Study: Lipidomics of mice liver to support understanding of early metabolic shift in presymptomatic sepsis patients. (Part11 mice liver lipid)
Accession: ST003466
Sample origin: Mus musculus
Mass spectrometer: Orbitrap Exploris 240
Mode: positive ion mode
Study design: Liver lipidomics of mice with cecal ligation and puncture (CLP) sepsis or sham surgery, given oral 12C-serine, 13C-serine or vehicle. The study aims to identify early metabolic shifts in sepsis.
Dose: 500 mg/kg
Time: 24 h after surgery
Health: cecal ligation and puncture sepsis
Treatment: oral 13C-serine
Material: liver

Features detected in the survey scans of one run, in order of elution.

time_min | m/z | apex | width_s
13.34 | 824.983 | 4.9e5 | 7
13.34 | 810.471 | 4.8e5 | 6
13.34 | 973.923 | 4.7e5 | 5
13.34 | 962.716 | 4.6e5 | 6
13.34 | 780.575 | 4.5e5 | 8
13.34 | 746.555 | 4.4e5 | 7
13.34 | 962.316 | 4.3e5 | 6
13.34 | 778.910 | 4.2e5 | 5
13.34 | 796.919 | 4.2e5 | 7
13.34 | 801.921 | 4.2e5 | 3
13.34 | 755.558 | 3.9e5 | 5
13.34 | 1198.386 | 3.8e5 | 7
13.34 | 1183.876 | 3.7e5 | 5
13.34 | 856.008 | 3.7e5 | 4
13.34 | 962.515 | 3.7e5 | 7
13.34 | 791.916 | 3.6e5 | 7
13.34 | 1198.635 | 3.5e5 | 9
13.34 | 745.106 | 3.4e5 | 9
13.34 | 819.384 | 3.3e5 | 5
13.34 | 866.762 | 3.2e5 | 4
13.34 | 835.737 | 3.1e5 | 7
13.34 | 761.006 | 2.9e5 | 5
13.34 | 808.039 | 2.9e5 | 5
13.35 | 610.540 | 1.3e6 | 4
13.35 | 848.621 | 5.5e5 | 10
13.35 | 626.514 | 5.1e5 | 4
13.35 | 830.363 | 5.1e5 | 5
13.35 | 605.585 | 4.9e5 | 3
13.35 | 762.672 | 4.6e5 | 4
13.35 | 812.100 | 4.6e5 | 7
13.35 | 837.496 | 4.6e5 | 4
13.35 | 796.809 | 4.5e5 | 8
13.35 | 774.127 | 4.4e5 | 6
13.35 | 717.537 | 4.1e5 | 8
13.35 | 950.908 | 3.5e5 | 6
13.35 | 806.480 | 3.5e5 | 5
13.35 | 801.808 | 3.4e5 | 5
13.35 | 841.244 | 3.3e5 | 5
13.35 | 746.444 | 3.1e5 | 9
13.35 | 786.915 | 3.1e5 | 4
